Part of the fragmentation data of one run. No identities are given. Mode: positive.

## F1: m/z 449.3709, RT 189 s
**Very strong (above 50% of base peak)** 449.372
**Medium (4-15%)** 435.325	71.090	233.159	405.176	406.201
**Weak (below 4%)** 81.048	135.012	327.094	328.985	369.298	390.160	417.262	418.267

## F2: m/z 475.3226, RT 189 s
**Very strong (above 50% of base peak)** 475.322
**Weak (below 4%)** 449.375	249.162	282.167	473.155

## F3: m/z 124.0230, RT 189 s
**Very strong (above 50% of base peak)** 42.038
**Weak (below 4%)** 83.001	101.011

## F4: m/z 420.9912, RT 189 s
**Very strong (above 50% of base peak)** 420.993
**Medium (4-15%)** 240.985	411.335	58.068
**Weak (below 4%)** 84.084	116.108	137.066	144.096	151.056	175.119	256.936	257.148	259.948	280.162

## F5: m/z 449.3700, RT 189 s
**Very strong (above 50% of base peak)** 449.372
**Strong (15-50%)** 420.984
**Medium (4-15%)** 233.163
**Weak (below 4%)** 86.100	135.017	155.075	161.125	199.064	273.131	336.107	407.250	421.238	431.297	432.260

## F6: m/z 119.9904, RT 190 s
**Very strong (above 50% of base peak)** 61.033	43.022
**Strong (15-50%)** 41.031	60.052	102.096	40.028	44.904	52.020	58.067	59.079	65.045	70.067	77.041	78.057

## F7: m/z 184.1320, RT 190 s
**Very strong (above 50% of base peak)** 83.000
**Strong (15-50%)** 111.006	101.008
**Weak (below 4%)** 124.023	68.053	86.063	101.949	119.021	139.010	156.139

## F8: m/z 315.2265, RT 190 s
**Very strong (above 50% of base peak)** 282.047
**Strong (15-50%)** 100.077	170.160	198.143	266.023
**Medium (4-15%)** 156.139	70.063	98.980	114.099	157.054	171.203	184.134	200.132	265.020

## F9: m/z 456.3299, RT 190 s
**Very strong (above 50% of base peak)** 456.334
**Strong (15-50%)** 85.030
**Medium (4-15%)** 100.082	104.106	107.088	123.121	128.082	198.147	438.309	439.327	55.057	60.084	67.053	79.061

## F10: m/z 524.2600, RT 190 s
**Very strong (above 50% of base peak)** 277.183	351.218	383.234
**Strong (15-50%)** 184.077
**Medium (4-15%)** 249.186	295.983	377.280	492.219	104.108	137.069	149.107	231.172	270.003	320.220

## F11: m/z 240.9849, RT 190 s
**Very strong (above 50% of base peak)** 98.978
**Weak (below 4%)** 100.075	54.986	71.960	79.055	83.051	96.084	97.001	110.071	159.032	208.044

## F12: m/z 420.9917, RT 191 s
**Very strong (above 50% of base peak)** 420.993
**Strong (15-50%)** 210.149
**Medium (4-15%)** 227.181	244.204	126.091	128.077	182.153	249.028	336.225	337.218	354.245	386.200	403.176
**Weak (below 4%)** 84.087

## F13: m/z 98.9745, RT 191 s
**Very strong (above 50% of base peak)** 54.988	71.955
**Strong (15-50%)** 56.969	43.021	42.038	80.977
**Medium (4-15%)** 41.044	53.044	77.041	79.056	98.978	54.039	55.962	62.963

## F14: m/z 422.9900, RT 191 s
**Very strong (above 50% of base peak)** 422.985
**Medium (4-15%)** 419.000	393.244	419.247
**Weak (below 4%)** 91.056	164.055	205.083	251.115	258.963	279.088	280.960	302.965	345.030	354.229

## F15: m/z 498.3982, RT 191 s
**Very strong (above 50% of base peak)** 453.340
**Strong (15-50%)** 435.325
**Weak (below 4%)** 422.985	210.147	357.238	44.051	81.078	226.189	227.177	255.166	317.165	336.231	354.240	481.334

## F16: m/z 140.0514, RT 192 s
**Very strong (above 50% of base peak)** 140.055	98.010
**Strong (15-50%)** 98.976	71.954	54.987
**Medium (4-15%)** 57.990	71.066	125.031
**Weak (below 4%)** 42.037	54.038	56.972	58.997	78.038	81.073

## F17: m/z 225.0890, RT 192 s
**Very strong (above 50% of base peak)** 72.084
**Strong (15-50%)** 55.058
**Medium (4-15%)** 83.000	124.029
**Weak (below 4%)** 111.006	209.028	57.058	81.071	96.083	98.099	101.012	122.975	148.065	43.019

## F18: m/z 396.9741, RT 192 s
**Very strong (above 50% of base peak)** 396.973
**Medium (4-15%)** 295.176
**Weak (below 4%)** 58.066	59.077	60.081	86.097	111.043	197.130	253.119	136.075	151.089	157.052	171.063	203.146

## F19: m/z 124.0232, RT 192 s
**Very strong (above 50% of base peak)** 42.038
**Weak (below 4%)** 83.000

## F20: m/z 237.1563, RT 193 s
**Very strong (above 50% of base peak)** 237.154	73.049	95.061	98.979	108.053	125.072
**Strong (15-50%)** 77.041	79.056	80.052	84.088	97.000	117.003	119.067	120.089

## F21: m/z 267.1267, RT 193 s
**Very strong (above 50% of base peak)** 137.046	178.071	98.985	208.161
**Strong (15-50%)** 83.003	101.008	250.110	45.035	73.031	95.066	114.053	123.088	127.036	131.035

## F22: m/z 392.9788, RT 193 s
**Very strong (above 50% of base peak)** 392.979
**Medium (4-15%)** 249.157	60.083
**Weak (below 4%)** 58.067	86.099	157.041

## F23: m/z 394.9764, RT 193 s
**Very strong (above 50% of base peak)** 394.976
**Strong (15-50%)** 393.249
**Weak (below 4%)** 392.976	58.070	45.035	100.077	137.042	264.864	59.061	60.084	131.052	148.082	157.052	234.128

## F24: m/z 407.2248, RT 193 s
**Very strong (above 50% of base peak)** 394.968
**Strong (15-50%)** 389.230	263.138	294.180	395.250
**Medium (4-15%)** 158.100	193.104	253.061	254.068	265.011	286.970	396.925	264.862	266.179

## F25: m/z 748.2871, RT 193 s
**Very strong (above 50% of base peak)** 242.057	507.218
**Strong (15-50%)** 407.224	547.208	745.970	202.065	389.222	688.189	730.245	158.047	388.100	413.255	422.756	627.875

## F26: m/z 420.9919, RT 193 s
**Very strong (above 50% of base peak)** 420.987
**Weak (below 4%)** 233.163	308.200	368.296	385.303	403.241	58.069	84.083	86.097	95.062	104.993	114.095	129.105	144.110

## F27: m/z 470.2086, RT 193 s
**Very strong (above 50% of base peak)** 453.339
**Strong (15-50%)** 435.327	202.063
**Medium (4-15%)** 420.987	184.073	210.153	336.223	452.320	87.047	127.034	141.049	154.043	168.084	185.041

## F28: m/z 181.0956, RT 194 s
**Very strong (above 50% of base peak)** 98.978
**Strong (15-50%)** 107.063
**Medium (4-15%)** 54.987	71.954	97.000
**Weak (below 4%)** 43.055	41.040	56.968	80.050	100.078	108.043	116.987	125.073	135.059

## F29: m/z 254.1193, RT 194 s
**Very strong (above 50% of base peak)** 73.046	84.047	147.063	197.053	166.064	213.086	221.078
**Strong (15-50%)** 59.053	87.050	99.043	101.021	110.062	137.047	138.053

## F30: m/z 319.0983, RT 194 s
**Very strong (above 50% of base peak)** 98.979	127.034	157.054	214.957	299.130
**Strong (15-50%)** 46.070	59.062	60.061	83.072	84.080	112.079	114.093	126.053	128.076

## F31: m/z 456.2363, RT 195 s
**Very strong (above 50% of base peak)** 112.052
**Strong (15-50%)** 113.056
**Weak (below 4%)** 228.097	85.030	95.028	210.151	229.098	303.161	438.317

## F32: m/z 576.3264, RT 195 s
**Very strong (above 50% of base peak)** 184.073	104.110	576.320	112.052
**Strong (15-50%)** 517.250	558.313
**Medium (4-15%)** 393.258	86.100	453.328	456.388	113.056	187.100	397.314	456.195

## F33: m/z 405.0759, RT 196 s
**Very strong (above 50% of base peak)** 112.051
**Strong (15-50%)** 104.996	210.145	211.158	227.177	80.953	111.047	147.120	156.062	176.050	183.155	202.089	222.885	223.107

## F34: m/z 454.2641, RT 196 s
**Very strong (above 50% of base peak)** 112.051	436.328
**Medium (4-15%)** 85.034	209.164	210.147	227.198	337.236	101.059	211.152	100.116	118.089	135.120	226.199	228.158

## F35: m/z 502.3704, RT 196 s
**Very strong (above 50% of base peak)** 134.034	477.315	86.101	440.308	457.334	484.189
**Strong (15-50%)** 85.025	112.055	138.026	184.069	185.125	250.087	269.186	275.081

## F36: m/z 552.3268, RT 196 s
**Very strong (above 50% of base peak)** 184.077	552.326
**Strong (15-50%)** 492.281	512.346	534.314	104.106	133.087	144.101	213.109	223.061	283.039	337.195	355.063	408.217

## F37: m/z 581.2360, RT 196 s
**Very strong (above 50% of base peak)** 537.238	581.232
**Strong (15-50%)** 396.323	563.251
**Medium (4-15%)** 466.293	59.064	354.200	453.328	509.027	509.259	537.440	552.210	552.332	564.252

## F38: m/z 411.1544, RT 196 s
**Very strong (above 50% of base peak)** 85.031	346.266
**Strong (15-50%)** 86.097	98.987	103.044	116.051	144.101	167.138	169.146	170.158	184.106	190.077	202.085	209.083

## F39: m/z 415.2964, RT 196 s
**Very strong (above 50% of base peak)** 210.143
**Strong (15-50%)** 86.105	112.054	189.011	189.125	191.104	198.953	254.092	256.981	355.179	370.235	380.261	381.070	398.273

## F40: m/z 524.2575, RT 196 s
**Very strong (above 50% of base peak)** 277.183	351.223	431.183	524.256
**Strong (15-50%)** 464.190	492.225	104.105	157.043	184.075	211.152	245.196	337.205	354.240	355.246

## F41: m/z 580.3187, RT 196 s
**Very strong (above 50% of base peak)** 395.306	465.296
**Strong (15-50%)** 195.003	213.015	227.065	431.174	521.259
**Medium (4-15%)** 113.029	184.075	277.147	492.244	518.244	524.189	524.295

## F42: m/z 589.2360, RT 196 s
**Very strong (above 50% of base peak)** 589.231
**Strong (15-50%)** 237.009
**Medium (4-15%)** 59.079	255.018	288.242	395.328	428.206	465.238	470.957	571.176	571.287	580.240	89.059	101.058

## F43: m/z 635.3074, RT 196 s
**Very strong (above 50% of base peak)** 635.309
**Medium (4-15%)** 589.241	490.170	561.199	575.133	589.371	591.184	104.106	194.999	228.052	230.152	279.130	286.225	288.238

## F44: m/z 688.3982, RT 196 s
**Very strong (above 50% of base peak)** 376.224	635.302	490.260	688.403
**Strong (15-50%)** 279.158	495.323	523.324	671.350	133.087	184.075	313.193	325.193	410.235	431.078

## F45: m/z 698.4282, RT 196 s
**Very strong (above 50% of base peak)** 688.233
**Strong (15-50%)** 184.071	221.088	224.139	263.227	265.244	357.304	369.114	376.194	410.244	490.272	506.276	638.203	680.227

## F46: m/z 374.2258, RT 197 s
**Very strong (above 50% of base peak)** 198.149	114.090
**Strong (15-50%)** 224.129	329.241	170.156
**Medium (4-15%)** 242.136	210.076	59.062	132.108	311.237	71.088	72.085	86.097	88.112

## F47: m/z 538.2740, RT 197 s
**Very strong (above 50% of base peak)** 283.048	417.038	281.054	538.278
**Strong (15-50%)** 282.042	104.108	221.080	343.010	506.245	147.062	148.065	223.068	224.064	416.028

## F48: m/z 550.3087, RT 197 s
**Very strong (above 50% of base peak)** 184.077	221.082	487.327
**Strong (15-50%)** 232.169	281.047	283.044	301.063	402.271	505.110	505.328	532.328	538.259	147.062	332.197

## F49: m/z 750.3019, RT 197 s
**Very strong (above 50% of base peak)** 732.286	750.299
**Strong (15-50%)** 532.228
**Medium (4-15%)** 533.246	507.247	550.294	244.055	531.223	715.240
**Weak (below 4%)** 520.227	688.297	732.408	733.298	747.976

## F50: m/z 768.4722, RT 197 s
**Very strong (above 50% of base peak)** 732.259	750.299
**Strong (15-50%)** 568.399	202.057	532.225	349.246	476.365	533.237
**Medium (4-15%)** 507.260	566.251	567.181	567.388	648.114	676.765

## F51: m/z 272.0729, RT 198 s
**Very strong (above 50% of base peak)** 100.116
**Strong (15-50%)** 227.177	209.166
**Medium (4-15%)** 83.089	85.030	128.106
**Weak (below 4%)** 46.066	55.058	114.090	117.140	139.088	145.136

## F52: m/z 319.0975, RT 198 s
**Very strong (above 50% of base peak)** 285.109
**Strong (15-50%)** 96.084	98.978	114.090	127.028	157.050	165.026	191.125	198.983	301.150	46.068	84.035	101.011	105.047

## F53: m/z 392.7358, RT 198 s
**Very strong (above 50% of base peak)** 127.035	150.030	163.113	177.124
**Strong (15-50%)** 60.083	80.068	83.053	112.045	119.082	121.100	125.061	128.036	141.034	157.092

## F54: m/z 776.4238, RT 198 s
**Very strong (above 50% of base peak)** 399.124	754.427	400.121	754.273
**Strong (15-50%)** 424.171	485.273	533.237	544.215	578.194	696.224	716.296	737.234	755.315	758.253

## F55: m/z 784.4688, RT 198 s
**Very strong (above 50% of base peak)** 181.124
**Medium (4-15%)** 163.113
**Weak (below 4%)** 776.400	125.067	202.061	583.399

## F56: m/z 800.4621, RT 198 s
**Very strong (above 50% of base peak)** 784.456	181.124	800.457
**Medium (4-15%)** 163.113	584.431
**Weak (below 4%)** 97.065	125.069	202.073	221.153	549.213	599.378	600.373	602.303	740.248

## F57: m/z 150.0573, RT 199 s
**Very strong (above 50% of base peak)** 60.079	65.042	66.045	67.058
**Strong (15-50%)** 41.048	45.041	57.070	73.055	85.059	106.051	134.013	43.056	44.017	59.033

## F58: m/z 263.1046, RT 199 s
**Very strong (above 50% of base peak)** 101.010
**Strong (15-50%)** 83.000	111.006
**Medium (4-15%)** 143.057	101.952	104.055	119.019
**Weak (below 4%)** 86.066	97.052	157.043	44.051	56.051	59.064	99.031

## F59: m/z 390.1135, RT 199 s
**Very strong (above 50% of base peak)** 243.088	377.143
**Medium (4-15%)** 359.134	99.045	172.086
**Weak (below 4%)** 86.097	198.066	200.083	256.959	71.049	81.034	128.084	316.127	341.113

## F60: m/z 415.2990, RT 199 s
**Very strong (above 50% of base peak)** 415.300	86.099	199.183
**Strong (15-50%)** 95.085	130.086	256.954	295.043	347.179	355.066	380.264	398.242	44.051	70.069	99.043

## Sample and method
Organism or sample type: Haliotis discus hannai
Acquired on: ABI Sciex 5600 TripleTOF
Study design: Juvenile Pacific abalone were acclimated at 10 °C or 30 °C for 62 days, then exposed to acute 31 °C heat stress. Hepatopancreas metabolomes were compared before and after heat exposure to study metabolic adaptation to heat.
Treatment: 31 °C acute heat for 3 hours
Acclimation: 30 °C for 62 days
Method: positive ion mode, HILIC
Material: hepatopancreas
Sample: chromatography: HILIC; Acquity UPLC BEH Amide (100 x 2.1mm, 1.7µm)
Project: Metabolomics Adaptation of Juvenile Pacific Abalone Haliotis discus hannai to Heat Stress
Accession: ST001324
